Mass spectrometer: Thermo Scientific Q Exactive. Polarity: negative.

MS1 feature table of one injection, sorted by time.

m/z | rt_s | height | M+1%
136.862 | 388 | 1.7e5 | -
157.871 | 388 | 1.5e5 | -
105.039 | 388 | 1.3e5 | -
175.061 | 388 | 1.3e5 | -
159.869 | 388 | 1.3e5 | -
125.946 | 388 | 9.0e4 | -
268.041 | 388 | 5.3e4 | -
289.129 | 388 | 5.0e4 | -
144.045 | 388 | 4.8e4 | -
290.023 | 388 | 4.4e4 | -
303.145 | 388 | 3.5e4 | -
145.971 | 388 | 3.4e4 | -
157.872 | 389 | 2.6e5 | -
182.922 | 389 | 1.4e5 | -
125.945 | 389 | 9.5e4 | -
115.940 | 389 | 3.6e4 | -
118.030 | 389 | 3.6e4 | -
120.038 | 389 | 3.4e4 | -
123.946 | 389 | 1.2e5 | -
352.945 | 389 | 4.8e4 | -
188.018 | 389 | 3.9e4 | -
189.013 | 390 | 2.6e5 | -
178.815 | 390 | 6.7e4 | -
208.020 | 390 | 3.3e4 | -
226.801 | 390 | 1.3e5 | -
124.007 | 390 | 8.2e4 | -
176.817 | 390 | 5.3e4 | -
181.014 | 390 | 5.1e4 | -
224.803 | 391 | 2.6e5 | -
138.860 | 391 | 1.2e5 | -
152.986 | 391 | 6.6e4 | -
201.113 | 391 | 6.2e4 | -
106.041 | 391 | 5.2e4 | -
83.001 | 391 | 5.0e4 | -
141.036 | 392 | 3.5e4 | -
144.028 | 392 | 4.6e4 | -
238.877 | 393 | 1.0e5 | -
116.035 | 393 | 1.0e5 | -
104.069 | 393 | 4.7e4 | -
183.898 | 393 | 3.8e4 | -
247.843 | 393 | 1.5e5 | -
231.060 | 393 | 7.1e4 | -
137.905 | 393 | 6.7e4 | -
154.941 | 393 | 3.2e4 | -
245.845 | 394 | 1.4e5 | -
236.879 | 394 | 1.4e5 | -
148.024 | 394 | 6.4e4 | -
202.072 | 394 | 5.8e4 | -
227.937 | 394 | 5.4e4 | -
217.108 | 394 | 5.4e4 | -
310.935 | 394 | 4.2e4 | -
249.840 | 394 | 4.2e4 | -
166.996 | 394 | 3.7e4 | -
133.063 | 395 | 8.4e4 | -
128.939 | 395 | 5.0e4 | -
134.895 | 395 | 3.9e4 | -
184.025 | 396 | 7.1e4 | -
96.046 | 396 | 6.7e4 | -
229.108 | 396 | 3.3e4 | -
140.035 | 396 | 1.2e5 | -
144.959 | 396 | 3.7e4 | -
104.002 | 396 | 3.2e4 | -
228.799 | 398 | 3.6e4 | -
187.097 | 398 | 1.9e5 | -
189.077 | 399 | 5.8e4 | -
250.031 | 399 | 4.2e4 | -
125.097 | 399 | 3.9e4 | -
187.109 | 399 | 3.5e4 | -
148.053 | 400 | 4.4e4 | -
168.028 | 401 | 5.4e4 | -
123.858 | 401 | 1.2e5 | -
157.050 | 401 | 9.7e4 | -
125.854 | 401 | 9.4e4 | -
187.061 | 402 | 9.2e4 | -
173.082 | 402 | 8.7e4 | -
147.049 | 402 | 6.4e4 | -
140.964 | 402 | 3.4e5 | -
123.947 | 402 | 1.1e5 | -
125.946 | 402 | 8.6e4 | -
308.081 | 402 | 4.3e4 | -
201.077 | 403 | 9.1e4 | -
196.072 | 403 | 3.3e4 | -
171.848 | 403 | 3.3e4 | -
165.019 | 403 | 3.6e5 | -
217.836 | 403 | 1.3e5 | -
118.014 | 403 | 1.0e5 | -
348.087 | 403 | 1.0e5 | -
86.025 | 403 | 5.5e4 | -
71.013 | 404 | 2.4e5 | -
205.072 | 404 | 1.1e5 | -
329.062 | 404 | 3.3e4 | -
74.024 | 405 | 2.4e5 | -
169.849 | 405 | 9.7e4 | -
304.061 | 405 | 3.4e4 | -
321.087 | 405 | 7.8e4 | -
350.040 | 405 | 6.1e4 | -
143.035 | 405 | 5.0e4 | -
227.794 | 405 | 5.0e4 | -
166.023 | 405 | 3.4e4 | -
223.798 | 406 | 3.6e5 | -
212.835 | 406 | 3.3e5 | -
328.058 | 406 | 3.2e5 | -
215.838 | 406 | 2.5e5 | -
225.796 | 406 | 1.8e5 | -
167.851 | 406 | 7.3e4 | -
133.064 | 406 | 5.3e4 | -
221.800 | 406 | 3.4e5 | -
214.833 | 406 | 2.9e5 | -
216.830 | 406 | 8.3e4 | -
272.089 | 406 | 4.9e4 | -
124.899 | 406 | 3.9e4 | -
150.921 | 407 | 1.2e5 | -
74.024 | 408 | 2.3e5 | -
132.086 | 408 | 6.9e4 | -
398.120 | 408 | 6.1e4 | -
237.084 | 408 | 6.1e4 | -
123.858 | 409 | 1.2e5 | -
125.855 | 409 | 8.9e4 | -
219.087 | 409 | 6.7e4 | -
175.092 | 409 | 6.3e4 | -
156.998 | 410 | 7.0e4 | -
278.073 | 411 | 3.4e4 | -
256.091 | 411 | 1.4e5 | -
186.088 | 411 | 3.3e4 | -
131.035 | 412 | 3.4e5 | 7
88.988 | 412 | 5.8e4 | -
187.109 | 413 | 6.5e4 | -
165.038 | 413 | 5.5e4 | -
273.053 | 415 | 1.5e5 | -
207.081 | 415 | 7.2e4 | -
187.109 | 415 | 7.1e4 | -
217.072 | 415 | 4.9e4 | -
355.056 | 415 | 3.6e4 | -
83.001 | 415 | 5.1e4 | -
83.049 | 415 | 4.8e4 | -
152.002 | 418 | 1.3e5 | -
394.135 | 418 | 3.6e4 | -
430.390 | 418 | 3.3e4 | -
88.040 | 418 | 8.3e4 | -
122.976 | 418 | 4.0e4 | -
140.963 | 420 | 3.8e5 | -
141.070 | 420 | 3.7e5 | -
105.017 | 420 | 3.1e5 | -
119.026 | 421 | 7.5e4 | -
83.049 | 421 | 5.5e4 | -
119.976 | 422 | 1.2e5 | -
140.963 | 422 | 8.6e4 | -
296.052 | 423 | 9.1e4 | -
320.092 | 423 | 2.4e5 | 11
104.021 | 424 | 1.5e5 | -
182.922 | 424 | 3.5e4 | -
83.050 | 424 | 3.4e4 | -
347.103 | 425 | 2.7e5 | 14
144.066 | 425 | 1.3e5 | -
87.045 | 425 | 9.7e4 | -
170.046 | 425 | 5.4e4 | -
141.071 | 427 | 3.3e5 | -
140.964 | 427 | 3.2e5 | -
166.014 | 428 | 2.5e5 | -
404.104 | 428 | 5.0e4 | -
142.051 | 429 | 4.1e4 | -
341.109 | 429 | 2.3e5 | 16
83.050 | 429 | 3.2e4 | -
140.963 | 430 | 3.7e5 | -
129.019 | 430 | 2.6e5 | -
117.060 | 430 | 5.7e4 | -
483.133 | 430 | 5.1e4 | -
141.070 | 431 | 3.5e5 | -
99.009 | 432 | 1.5e5 | -
193.035 | 432 | 2.2e5 | 8
182.922 | 432 | 3.9e4 | -
122.025 | 433 | 1.2e5 | -
212.093 | 433 | 1.1e5 | -
123.858 | 433 | 6.9e4 | -
125.855 | 433 | 5.2e4 | -
141.071 | 434 | 3.0e5 | -
141.071 | 435 | 3.6e5 | -
784.149 | 436 | 3.5e4 | -
161.045 | 437 | 3.2e5 | -
179.038 | 438 | 1.4e5 | -
286.974 | 440 | 7.5e4 | -
413.124 | 440 | 5.2e4 | -
140.964 | 440 | 3.2e5 | -
182.922 | 441 | 3.2e4 | -
141.070 | 441 | 3.5e5 | 5
179.038 | 441 | 1.4e5 | -
206.058 | 441 | 4.3e4 | -
176.984 | 441 | 4.2e4 | -
186.104 | 442 | 1.7e5 | -
140.963 | 443 | 3.5e5 | -
148.052 | 443 | 5.7e4 | -
83.050 | 443 | 3.2e4 | -
141.071 | 445 | 3.4e5 | -
181.135 | 445 | 4.3e4 | -
307.080 | 446 | 3.1e5 | -
182.009 | 446 | 7.3e4 | -
216.830 | 446 | 6.5e4 | -
250.031 | 447 | 1.1e5 | -
94.030 | 447 | 9.0e4 | -
288.120 | 448 | 5.1e4 | -
146.102 | 448 | 3.3e4 | -
228.049 | 449 | 6.4e4 | -
231.023 | 449 | 3.2e4 | -
140.963 | 449 | 3.5e5 | -
123.858 | 449 | 9.4e4 | -
125.855 | 449 | 7.2e4 | -
168.028 | 450 | 1.8e5 | -
132.965 | 450 | 9.2e4 | -
149.056 | 450 | 3.4e4 | -
141.070 | 451 | 3.4e5 | -
123.946 | 453 | 8.4e4 | -
182.988 | 454 | 3.8e5 | -
413.170 | 454 | 5.1e4 | -
141.070 | 455 | 3.4e5 | -
410.061 | 455 | 8.0e4 | -
123.858 | 455 | 7.3e4 | -
140.963 | 455 | 3.3e5 | -
125.854 | 455 | 5.6e4 | -
105.961 | 455 | 4.4e4 | -
117.010 | 455 | 4.0e4 | -
353.149 | 455 | 3.9e4 | -
305.045 | 455 | 3.2e4 | -
141.071 | 456 | 3.2e5 | -
133.064 | 456 | 2.3e5 | -
305.906 | 456 | 6.3e4 | -
125.946 | 456 | 5.1e4 | -
307.075 | 456 | 6.3e4 | -
71.013 | 457 | 1.9e5 | -
321.087 | 457 | 1.4e5 | -
236.988 | 457 | 8.0e4 | -
307.073 | 457 | 7.6e4 | -
679.106 | 457 | 5.0e4 | -
350.040 | 458 | 1.9e5 | -
72.993 | 458 | 9.0e4 | -
344.032 | 458 | 4.1e4 | -
635.142 | 458 | 3.9e4 | -
657.124 | 458 | 3.4e4 | -
279.035 | 458 | 3.3e4 | -
272.089 | 458 | 1.6e5 | -
304.061 | 458 | 8.0e4 | -
118.014 | 458 | 6.5e4 | -
432.043 | 458 | 6.2e4 | -
372.022 | 458 | 4.9e4 | -
288.066 | 459 | 3.6e4 | -
95.952 | 459 | 7.6e4 | -
79.957 | 460 | 1.3e5 | -
74.024 | 460 | 1.2e5 | -
100.004 | 461 | 6.9e4 | -
133.063 | 461 | 2.6e5 | -
121.072 | 461 | 3.2e4 | -
141.071 | 462 | 3.4e5 | -
404.044 | 462 | 3.5e4 | -
140.964 | 464 | 2.6e5 | -
410.563 | 464 | 3.8e4 | 67
132.030 | 465 | 3.0e5 | -
179.038 | 465 | 1.5e5 | -
133.063 | 466 | 1.3e5 | -
301.217 | 467 | 3.2e4 | -
267.066 | 469 | 3.4e4 | -
141.071 | 470 | 1.3e5 | -
123.858 | 470 | 8.0e4 | -
123.947 | 471 | 7.3e4 | -
123.858 | 474 | 7.3e4 | -
125.855 | 474 | 5.7e4 | -
223.798 | 475 | 1.9e5 | -
160.061 | 475 | 1.3e5 | -
284.268 | 475 | 5.5e4 | -
221.800 | 476 | 1.9e5 | -
293.176 | 476 | 8.4e4 | -
141.071 | 476 | 3.0e5 | -
225.796 | 476 | 1.0e5 | -
132.966 | 478 | 3.5e4 | -
133.064 | 478 | 3.2e4 | -
141.071 | 481 | 3.2e5 | -
394.135 | 481 | 4.2e4 | -
83.050 | 485 | 4.4e4 | -
270.942 | 485 | 6.1e4 | -
125.945 | 486 | 5.6e4 | -
162.960 | 486 | 4.1e4 | -
140.963 | 487 | 3.2e5 | -
123.858 | 487 | 6.8e4 | -
138.860 | 487 | 4.0e4 | -
228.932 | 487 | 3.6e4 | -
302.533 | 487 | 6.2e4 | 31
217.108 | 488 | 3.8e4 | -
219.562 | 489 | 7.2e4 | -
606.074 | 490 | 1.9e5 | -
140.964 | 490 | 2.9e5 | -
125.855 | 490 | 4.6e4 | -
83.001 | 490 | 4.2e4 | -
204.970 | 491 | 1.4e5 | -
245.845 | 491 | 4.7e4 | -
182.922 | 491 | 4.3e4 | -
141.071 | 492 | 3.5e5 | 5
383.052 | 492 | 9.5e4 | -
123.946 | 492 | 7.5e4 | -
178.815 | 492 | 3.3e4 | -
242.176 | 493 | 8.8e4 | 18
226.801 | 493 | 8.7e4 | -
141.070 | 493 | 3.6e5 | 5
125.945 | 493 | 5.7e4 | -
83.049 | 493 | 5.6e4 | -
179.038 | 494 | 1.5e5 | -
84.028 | 494 | 1.3e5 | -
134.865 | 495 | 3.5e5 | -
217.108 | 495 | 4.4e4 | -
140.963 | 496 | 3.7e5 | -
179.038 | 496 | 1.6e5 | -
125.854 | 496 | 5.9e4 | -
83.001 | 496 | 5.7e4 | -
275.114 | 496 | 3.3e4 | -
136.863 | 497 | 1.8e5 | -
233.103 | 497 | 6.5e4 | -
403.555 | 498 | 1.0e5 | -
206.058 | 498 | 7.9e4 | -
413.123 | 498 | 7.8e4 | -
136.862 | 498 | 6.4e4 | -
304.115 | 498 | 4.1e4 | -
270.003 | 499 | 1.9e5 | -
106.041 | 499 | 1.2e5 | -
247.843 | 499 | 4.6e4 | -
120.020 | 499 | 3.2e4 | -
140.963 | 500 | 3.7e5 | 5
180.923 | 500 | 1.5e5 | -
123.858 | 500 | 7.5e4 | -
271.998 | 500 | 7.2e4 | -
335.065 | 500 | 3.9e4 | -
231.087 | 501 | 8.2e4 | -
182.922 | 501 | 5.5e4 | -
179.038 | 503 | 1.5e5 | -
151.026 | 503 | 7.9e4 | -
135.021 | 503 | 4.3e4 | -
200.945 | 504 | 2.6e5 | -
134.866 | 504 | 2.2e5 | -
282.948 | 504 | 1.1e5 | -
105.955 | 504 | 8.9e4 | -
322.941 | 504 | 3.5e4 | -
98.956 | 504 | 3.7e5 | -
178.963 | 504 | 1.8e5 | -
216.909 | 504 | 1.3e5 | -
118.942 | 504 | 8.2e4 | -
260.873 | 504 | 8.1e4 | -
238.891 | 504 | 6.5e4 | -
98.964 | 504 | 6.5e4 | -
194.927 | 504 | 6.5e4 | -
245.103 | 504 | 5.8e4 | -
181.938 | 504 | 3.7e4 | -
276.931 | 504 | 3.4e4 | -
342.876 | 504 | 3.3e4 | -
240.938 | 504 | 3.2e4 | -
97.959 | 505 | 6.6e4 | -
173.009 | 506 | 2.4e5 | -
103.957 | 506 | 1.8e5 | -
613.140 | 506 | 4.9e4 | -
78.959 | 506 | 3.8e5 | -
141.034 | 506 | 4.5e4 | -
121.072 | 507 | 3.2e4 | -
149.945 | 508 | 2.8e5 | -
189.052 | 508 | 3.6e4 | -
141.071 | 509 | 3.6e5 | -
217.108 | 509 | 5.0e4 | -
192.988 | 509 | 3.2e4 | -
92.025 | 510 | 6.6e4 | -
123.858 | 511 | 5.5e4 | -
83.001 | 511 | 4.7e4 | -
125.855 | 511 | 4.2e4 | -
571.067 | 512 | 8.5e4 | -
565.047 | 512 | 9.4e4 | -
123.946 | 512 | 5.1e4 | -
141.071 | 513 | 3.3e5 | -
175.025 | 513 | 6.4e4 | -
347.059 | 513 | 6.3e4 | -
428.059 | 513 | 3.6e4 | -
141.071 | 515 | 2.4e5 | -
383.052 | 516 | 1.9e5 | -
766.107 | 516 | 4.3e4 | -
393.542 | 516 | 3.6e4 | -
171.006 | 517 | 2.2e5 | 9
314.946 | 517 | 5.9e4 | -
440.132 | 517 | 3.9e4 | -
219.562 | 517 | 1.0e5 | -
140.963 | 518 | 3.1e5 | -
302.533 | 518 | 1.2e5 | -
217.108 | 518 | 4.1e4 | -
628.056 | 518 | 5.4e4 | -
141.070 | 519 | 3.1e5 | -
220.996 | 519 | 5.9e4 | -
148.906 | 520 | 1.3e5 | -
179.038 | 523 | 1.8e5 | -
217.072 | 523 | 5.3e4 | -
744.105 | 523 | 4.9e4 | -
684.083 | 523 | 4.2e4 | -
540.053 | 524 | 1.8e5 | 14
203.056 | 525 | 6.7e4 | -
140.963 | 526 | 3.1e5 | -
100.926 | 529 | 6.8e4 | -
161.914 | 529 | 3.2e4 | -
337.001 | 529 | 4.6e4 | -
144.916 | 530 | 5.4e4 | -
159.939 | 531 | 2.0e5 | -
